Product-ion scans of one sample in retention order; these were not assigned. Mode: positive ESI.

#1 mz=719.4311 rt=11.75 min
471.0984 [219] / 487.0995 [226] / 513.1267 [240] / 529.1224 [348] / 577.4534 [261] / 578.4009 [140] / 625.2956 [155] / 671.3366 [167] / 673.3168 [113] / 683.4051 [305] / 691.4133 [707] / 698.3675 [297] / 699.3854 [372] / 701.3942 [1000]

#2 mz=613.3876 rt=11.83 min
235.0154 [34] / 235.9637 [24] / 306.8730 [65] / 307.8864 [48] / 397.0188 [76] / 410.9985 [117] / 513.1788 [22] / 529.9101 [27] / 530.1608 [23] / 531.0925 [1000] / 531.7475 [53] / 532.0969 [428] / 533.2598 [40] / 597.2874 [118]

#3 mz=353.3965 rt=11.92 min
176.0520 [296] / 301.3032 [1000] / 316.1765 [332] / 323.8963 [285] / 351.0853 [421]

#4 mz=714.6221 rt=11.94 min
310.0747 [66] / 313.1940 [43] / 366.0318 [62] / 401.9914 [40] / 622.4247 [68] / 623.3742 [61] / 640.4192 [890] / 641.3806 [193] / 666.5269 [45] / 694.4825 [121] / 695.5449 [90] / 696.3710 [1000] / 696.6672 [84] / 697.4119 [281]

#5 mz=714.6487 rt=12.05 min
309.9817 [58] / 313.2341 [33] / 433.0904 [41] / 622.4280 [52] / 623.3444 [53] / 640.4001 [815] / 641.3671 [185] / 666.3283 [51] / 694.3589 [72] / 694.6687 [72] / 695.4066 [40] / 695.8177 [53] / 696.4344 [1000] / 697.3846 [257]

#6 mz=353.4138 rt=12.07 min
159.0843 [736] / 193.1155 [917] / 208.0842 [1000] / 216.9584 [156] / 250.1654 [46] / 254.9905 [734] / 267.0529 [335] / 320.9902 [568] / 342.9576 [157]

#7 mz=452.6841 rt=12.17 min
184.1188 [38] / 184.9778 [38] / 238.9622 [56] / 310.0404 [39] / 310.2497 [72] / 312.2401 [1000] / 313.3111 [253] / 362.9593 [55] / 389.0841 [37] / 398.7118 [48] / 434.0445 [47] / 435.1276 [541] / 435.9894 [161] / 436.1892 [36]

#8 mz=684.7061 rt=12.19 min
282.1722 [48] / 283.2172 [28] / 353.1449 [27] / 630.7009 [26] / 648.6694 [104] / 649.6261 [34] / 666.6874 [1000] / 667.6281 [430]

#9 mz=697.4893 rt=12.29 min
419.0226 [631] / 436.3985 [757] / 562.1613 [597] / 563.2365 [663] / 589.0220 [771] / 597.4220 [563] / 599.4558 [641] / 613.1954 [898] / 640.3037 [637] / 655.2297 [507] / 677.4409 [512] / 678.6610 [542] / 678.9178 [486] / 679.3632 [1000]

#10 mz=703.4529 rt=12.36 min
443.0724 [128] / 471.1401 [213] / 495.0843 [72] / 513.1372 [109] / 631.3532 [72] / 657.4241 [90] / 667.3605 [307] / 668.4326 [99] / 675.4111 [196] / 683.4213 [159] / 684.3835 [79] / 685.3942 [1000] / 686.3896 [168] / 701.4147 [79]

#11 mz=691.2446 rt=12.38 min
232.0259 [63] / 336.0252 [106] / 350.0371 [275] / 351.0562 [61] / 409.0863 [32] / 463.1397 [112] / 477.1358 [46] / 518.2768 [32] / 549.4310 [1000] / 550.4243 [326] / 563.2582 [285] / 564.2806 [84] / 577.2365 [138] / 671.4420 [36]

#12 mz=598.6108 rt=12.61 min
176.9416 [42] / 221.0505 [38] / 342.9783 [45] / 371.0191 [267] / 372.0353 [41] / 449.0085 [43] / 461.1028 [34] / 515.0530 [56] / 516.9689 [32] / 537.2706 [59] / 578.3859 [55] / 580.9618 [138] / 581.3187 [1000] / 582.3280 [224]

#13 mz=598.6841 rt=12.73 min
241.0485 [250] / 295.1468 [253] / 311.1400 [342] / 353.0129 [270] / 377.1180 [259] / 418.9384 [230] / 469.3049 [229] / 537.1305 [293] / 553.7095 [292] / 578.4558 [380] / 579.3502 [341] / 580.7673 [431] / 581.2350 [1000] / 581.4548 [522]

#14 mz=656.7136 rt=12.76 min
451.1512 [311] / 453.0834 [979] / 471.1044 [570] / 484.2684 [327] / 571.0991 [308] / 572.0759 [800] / 573.1282 [955] / 574.0338 [730] / 575.1612 [584] / 599.1803 [293] / 636.6693 [286] / 637.3090 [290] / 639.3187 [1000] / 640.3740 [417]

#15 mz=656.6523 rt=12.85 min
230.8909 [256] / 375.0735 [316] / 453.0464 [1000] / 572.0546 [392] / 573.0209 [684] / 573.3339 [416] / 574.0649 [419] / 611.2590 [280] / 621.1429 [262] / 625.2068 [343] / 636.3735 [630] / 637.0168 [344] / 638.3860 [251] / 639.3163 [262]

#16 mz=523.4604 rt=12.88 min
365.1411 [247] / 366.1555 [59] / 381.2316 [35] / 403.1494 [199] / 404.1577 [51] / 463.1685 [1000] / 464.1356 [247]

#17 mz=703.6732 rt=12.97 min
443.0926 [71] / 471.1028 [361] / 472.0990 [73] / 495.1473 [78] / 497.0910 [112] / 513.1943 [336] / 514.1320 [91] / 649.3693 [65] / 667.3998 [327] / 668.3453 [77] / 675.4178 [496] / 676.4043 [114] / 685.4018 [1000] / 686.3891 [286]

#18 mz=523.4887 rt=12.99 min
177.0333 [136] / 257.0699 [354] / 282.9977 [126] / 294.9789 [152] / 301.1123 [298] / 339.0103 [329] / 365.1689 [191] / 367.2066 [140] / 407.1505 [126] / 450.7592 [164] / 451.2247 [309] / 463.0866 [1000] / 504.8055 [161] / 507.0288 [142]

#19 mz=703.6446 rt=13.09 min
215.0748 [79] / 407.0694 [64] / 471.1152 [242] / 472.1052 [94] / 496.0439 [72] / 511.0473 [84] / 513.1406 [297] / 657.3501 [87] / 667.4187 [132] / 668.3771 [114] / 675.4008 [302] / 676.4587 [119] / 685.4322 [1000] / 686.3897 [335]

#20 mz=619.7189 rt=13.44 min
337.0614 [336] / 361.1920 [480] / 418.9804 [590] / 423.1068 [369] / 447.1686 [359] / 475.1163 [422] / 477.3682 [339] / 485.1063 [1000] / 486.1313 [449] / 489.3027 [502] / 491.1595 [708] / 599.4880 [386] / 600.4424 [634] / 603.2717 [521]

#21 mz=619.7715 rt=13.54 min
270.1780 [81] / 271.1471 [62] / 304.9593 [67] / 309.1809 [1000] / 310.2090 [448] / 311.1705 [101] / 365.0124 [74] / 390.2162 [72] / 491.0992 [61] / 599.4335 [79] / 601.4985 [75] / 602.2147 [69] / 603.3318 [90] / 617.4835 [101]

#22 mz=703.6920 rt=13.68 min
309.1255 [111] / 471.0645 [295] / 472.0930 [134] / 497.0617 [109] / 513.1333 [283] / 514.1809 [107] / 649.3813 [132] / 667.3561 [233] / 668.3864 [114] / 675.4069 [461] / 676.4180 [310] / 683.3709 [157] / 685.4046 [1000] / 686.3499 [413]

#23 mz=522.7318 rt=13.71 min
149.9599 [170] / 241.0750 [143] / 270.1617 [611] / 271.2386 [288] / 296.0460 [158] / 298.3217 [1000] / 299.1828 [598] / 311.1193 [223] / 312.0786 [202] / 419.0355 [184] / 459.5511 [141] / 463.2488 [120] / 502.3672 [138] / 505.2717 [179]

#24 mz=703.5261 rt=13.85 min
471.1156 [637] / 472.1104 [89] / 495.0747 [79] / 497.1466 [110] / 511.1328 [122] / 513.1356 [537] / 514.1129 [102] / 657.4387 [173] / 667.3764 [269] / 668.3614 [97] / 675.3937 [686] / 676.4361 [222] / 685.3980 [1000] / 686.4177 [338]

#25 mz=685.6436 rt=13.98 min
291.1019 [94] / 402.9962 [68] / 429.1105 [150] / 473.0833 [64] / 623.3973 [92] / 624.3754 [63] / 648.6202 [85] / 649.1268 [100] / 649.3865 [175] / 650.4221 [96] / 666.6677 [1000] / 667.4697 [843] / 667.7568 [154] / 668.3730 [253]

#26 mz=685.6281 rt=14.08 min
279.0493 [53] / 404.9963 [56] / 473.2422 [67] / 513.2552 [109] / 640.2093 [105] / 648.6121 [56] / 649.2838 [80] / 666.6690 [1000] / 667.4337 [305] / 667.7089 [298] / 668.4059 [107] / 668.6295 [60] / 670.0005 [56] / 683.3355 [67]

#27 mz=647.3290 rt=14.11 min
263.0292 [129] / 419.0223 [637] / 420.0220 [110] / 463.1510 [135] / 513.1904 [1000] / 514.2158 [216] / 625.3430 [322] / 626.3174 [564] / 627.2643 [167] / 629.3347 [60] / 641.4035 [181] / 642.4229 [70] / 643.4764 [71] / 645.3425 [93]

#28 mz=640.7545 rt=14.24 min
220.9681 [44] / 341.0776 [54] / 342.0075 [27] / 371.0649 [135] / 385.0816 [59] / 386.0373 [27] / 535.2169 [40] / 579.3472 [25] / 622.4641 [37] / 622.7944 [55] / 623.4134 [1000] / 624.2641 [151] / 624.5034 [78] / 638.5535 [37]

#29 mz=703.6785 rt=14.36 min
417.0921 [78] / 471.0812 [607] / 495.0864 [96] / 497.1738 [124] / 513.1605 [626] / 514.1597 [136] / 643.4214 [65] / 649.3426 [123] / 667.4512 [273] / 668.4301 [110] / 675.3938 [717] / 676.4163 [233] / 685.3680 [1000] / 686.4145 [429]

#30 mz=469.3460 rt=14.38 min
154.9905 [185] / 156.9626 [118] / 177.0530 [225] / 221.1469 [155] / 228.8653 [332] / 239.0845 [230] / 240.8969 [165] / 281.0224 [117] / 282.9911 [1000] / 323.0843 [130] / 368.3081 [298] / 426.2122 [192] / 451.0567 [877] / 453.1384 [154]

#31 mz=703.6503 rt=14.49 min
281.1644 [248] / 297.0850 [263] / 311.0081 [266] / 459.9948 [251] / 471.1311 [355] / 503.2055 [563] / 529.2108 [344] / 544.2909 [214] / 649.3046 [190] / 675.3716 [381] / 676.4476 [309] / 685.3956 [1000] / 686.2743 [353] / 701.4838 [280]

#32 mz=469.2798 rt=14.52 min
169.0844 [166] / 282.7081 [128] / 282.9927 [669] / 284.0262 [172] / 296.9279 [100] / 311.2715 [104] / 365.1913 [127] / 391.1467 [180] / 422.9963 [158] / 424.0862 [334] / 425.1471 [114] / 450.2159 [310] / 451.1076 [1000] / 452.0856 [230]

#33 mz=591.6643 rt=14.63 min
220.9597 [221] / 241.2906 [453] / 284.0530 [200] / 291.1399 [176] / 387.0578 [233] / 391.1473 [228] / 427.1750 [253] / 494.3402 [199] / 571.4094 [218] / 572.4536 [697] / 573.2684 [1000] / 574.3914 [178] / 589.2177 [438] / 589.5416 [211]

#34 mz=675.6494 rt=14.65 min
284.9492 [241] / 389.0021 [970] / 389.9732 [196] / 418.9913 [801] / 502.1819 [175] / 519.2308 [147] / 520.2216 [335] / 541.2142 [1000] / 542.2346 [350] / 653.0133 [139] / 653.3499 [379] / 654.3398 [750] / 655.3337 [367] / 657.3878 [405]

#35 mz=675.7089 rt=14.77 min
295.1468 [156] / 335.9920 [452] / 388.8609 [251] / 418.9976 [1000] / 489.1950 [305] / 501.3173 [500] / 503.3147 [218] / 515.0304 [163] / 541.2602 [811] / 542.3959 [180] / 557.2412 [156] / 563.2976 [219] / 656.3289 [286] / 657.3644 [496]

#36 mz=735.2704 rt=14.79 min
353.1470 [180] / 501.2709 [1000] / 502.2153 [956] / 519.1697 [315] / 520.2087 [630] / 521.2072 [160] / 521.7355 [149] / 653.1937 [234] / 653.4489 [340] / 653.8681 [151] / 654.3435 [955] / 689.3694 [167] / 715.5358 [376] / 716.8037 [227]

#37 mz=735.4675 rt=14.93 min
518.3962 [22] / 533.3033 [26] / 636.3033 [31] / 652.4590 [53] / 652.9747 [71] / 653.2972 [302] / 654.3690 [1000] / 655.0733 [75] / 655.3301 [181]

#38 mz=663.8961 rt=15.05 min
495.1874 [321] / 496.1439 [149] / 551.2703 [864] / 552.2227 [318] / 607.3177 [1000] / 608.3270 [239]

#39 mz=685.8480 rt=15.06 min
243.0215 [460] / 390.9284 [1000] / 411.1285 [411] / 419.2098 [627] / 423.2046 [357] / 479.0827 [159] / 496.9908 [488] / 515.3033 [648] / 560.2373 [87] / 615.3179 [297] / 640.3971 [392] / 667.1467 [379] / 680.3664 [501] / 683.3963 [365]

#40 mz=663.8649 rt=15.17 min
495.1862 [305] / 496.1470 [184] / 551.2145 [897] / 552.1941 [302] / 607.3275 [1000] / 608.3022 [261]

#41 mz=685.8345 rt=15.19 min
351.0845 [428] / 385.1209 [465] / 404.9727 [694] / 441.0533 [369] / 480.1176 [963] / 515.3335 [451] / 548.3660 [523] / 597.1626 [501] / 601.1768 [441] / 616.3631 [790] / 666.1176 [364] / 668.2023 [1000] / 682.2314 [453] / 683.6155 [427]

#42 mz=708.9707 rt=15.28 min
551.2591 [45] / 552.2589 [58] / 607.3787 [399] / 608.3412 [181] / 663.4306 [1000] / 664.3375 [323]

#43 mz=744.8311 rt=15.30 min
551.2831 [24] / 599.4972 [31] / 607.2806 [123] / 607.4670 [22] / 608.2957 [44] / 609.3013 [28] / 663.3978 [1000] / 664.3903 [557] / 665.4121 [105] / 675.4290 [43] / 676.3807 [25] / 724.3348 [25]

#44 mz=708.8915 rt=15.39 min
551.2236 [42] / 552.2069 [28] / 607.3307 [359] / 608.3394 [160] / 663.4236 [1000] / 664.3732 [318]

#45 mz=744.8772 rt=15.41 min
449.1692 [24] / 607.2922 [103] / 608.3242 [85] / 615.3893 [47] / 619.5238 [34] / 633.9611 [44] / 662.8890 [24] / 663.3962 [1000] / 664.4196 [505] / 665.3947 [94] / 675.5212 [38] / 687.9311 [36] / 699.4816 [34] / 726.4698 [25]

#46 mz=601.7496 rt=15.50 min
176.8569 [91] / 258.2103 [52] / 282.8657 [64] / 326.9858 [100] / 349.0006 [1000] / 350.0356 [141] / 373.1783 [63] / 415.0489 [427] / 416.1133 [53] / 444.1155 [70] / 531.2438 [53] / 545.3170 [107] / 581.3984 [74] / 599.4146 [228]

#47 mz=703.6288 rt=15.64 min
389.0276 [595] / 390.0039 [171] / 418.9428 [630] / 503.0300 [117] / 504.1880 [106] / 563.3743 [157] / 569.3332 [1000] / 570.3751 [280] / 576.3448 [97] / 578.3063 [93] / 684.4923 [228] / 685.4350 [301] / 686.4216 [98] / 701.3760 [171]

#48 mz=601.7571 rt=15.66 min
257.0857 [292] / 269.0218 [237] / 349.0570 [682] / 415.0276 [1000] / 415.8430 [323] / 417.0756 [214] / 445.1179 [369] / 486.3341 [338] / 497.3348 [216] / 543.2941 [361] / 582.5778 [470] / 583.2524 [335] / 584.3354 [299] / 585.2729 [218]

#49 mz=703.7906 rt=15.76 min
371.0507 [208] / 400.9908 [227] / 418.9641 [174] / 419.8344 [215] / 462.9905 [174] / 523.3654 [176] / 533.0532 [174] / 563.4779 [1000] / 569.3411 [209] / 587.4281 [198] / 659.6472 [292] / 683.5549 [230] / 685.3774 [203] / 701.3625 [759]

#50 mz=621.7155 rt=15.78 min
284.0497 [69] / 299.0843 [66] / 367.0804 [98] / 393.2045 [65] / 429.3343 [47] / 475.0220 [49] / 475.2420 [102] / 486.1472 [56] / 537.1625 [57] / 570.2717 [52] / 589.2736 [51] / 603.2704 [212] / 604.3326 [56] / 619.4162 [1000]

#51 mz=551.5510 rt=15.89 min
229.9591 [291] / 295.9906 [324] / 297.0032 [416] / 298.1636 [744] / 299.2537 [385] / 314.3336 [463] / 386.0270 [686] / 393.0298 [295] / 439.7433 [466] / 467.0596 [789] / 480.0846 [291] / 531.5217 [326] / 532.2039 [1000] / 534.3033 [341]

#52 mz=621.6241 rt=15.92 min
277.0965 [73] / 327.1776 [83] / 367.0948 [146] / 393.0218 [66] / 395.1158 [104] / 447.0874 [84] / 475.1158 [124] / 593.1740 [63] / 602.4626 [75] / 603.2557 [388] / 603.4774 [77] / 604.1400 [113] / 605.4375 [64] / 619.4385 [1000]

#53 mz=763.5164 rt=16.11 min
547.3204 [31] / 561.2703 [43] / 562.2509 [27] / 663.4766 [46] / 664.9952 [21] / 680.4446 [28] / 681.4073 [1000] / 682.4202 [499] / 683.4188 [161] / 684.5134 [26]

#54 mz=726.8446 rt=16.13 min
259.0912 [24] / 447.2685 [35] / 471.3554 [30] / 546.2427 [32] / 547.3618 [30] / 561.2781 [68] / 562.1505 [40] / 562.3186 [33] / 663.3615 [122] / 680.7664 [71] / 681.4145 [1000] / 682.4315 [303] / 707.6755 [28] / 713.9604 [35]

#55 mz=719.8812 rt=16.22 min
252.9715 [356] / 282.0219 [396] / 429.0546 [343] / 436.8391 [493] / 447.0251 [410] / 454.2406 [389] / 549.1156 [318] / 559.2438 [395] / 576.2717 [371] / 599.3832 [572] / 600.4279 [406] / 632.3679 [631] / 673.2715 [1000] / 699.5848 [302]

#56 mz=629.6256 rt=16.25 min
185.0844 [135] / 236.0218 [91] / 281.1826 [102] / 317.0373 [1000] / 318.0609 [148] / 327.0967 [171] / 365.0843 [103] / 373.0354 [567] / 415.0195 [255] / 537.0248 [111] / 570.1154 [108] / 610.6813 [95] / 611.2898 [130] / 613.5219 [122]

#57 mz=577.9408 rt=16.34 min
283.1356 [183] / 284.1062 [222] / 285.1469 [199] / 311.0843 [179] / 404.8745 [170] / 414.1393 [194] / 447.2252 [222] / 461.1567 [215] / 533.1471 [206] / 557.9485 [265] / 558.2101 [256] / 559.1393 [526] / 559.2852 [250] / 575.2805 [1000]

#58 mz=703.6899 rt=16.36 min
309.0656 [457] / 419.0434 [583] / 419.9283 [413] / 460.1159 [473] / 503.1390 [853] / 530.0997 [374] / 563.2899 [464] / 563.5031 [1000] / 569.2913 [810] / 684.6649 [338] / 685.2415 [472] / 686.3495 [521] / 701.4322 [863] / 701.6442 [409]

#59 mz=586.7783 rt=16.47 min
474.2205 [928] / 475.1854 [346] / 530.2573 [1000] / 531.2412 [291]

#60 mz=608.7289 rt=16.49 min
227.1406 [945] / 355.2409 [594] / 369.0844 [778] / 433.0758 [1000] / 434.1659 [533] / 477.2547 [496] / 483.0529 [441] / 526.9915 [991] / 551.2422 [706] / 561.0420 [479] / 583.1788 [499] / 591.3625 [877] / 605.3042 [453] / 606.4146 [832]

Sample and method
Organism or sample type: Fungi
Mass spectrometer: amaZon X
Preparation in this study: Crude extracts of fungal strains in pure culture analysed by UPLC-ESI-MS/MS on an amaZon X ion trap.
Method: UPLC-ESI-MS/MS, amaZon X
Material: crude extract of pure fungal culture
Setting: root endosphere isolate
Study: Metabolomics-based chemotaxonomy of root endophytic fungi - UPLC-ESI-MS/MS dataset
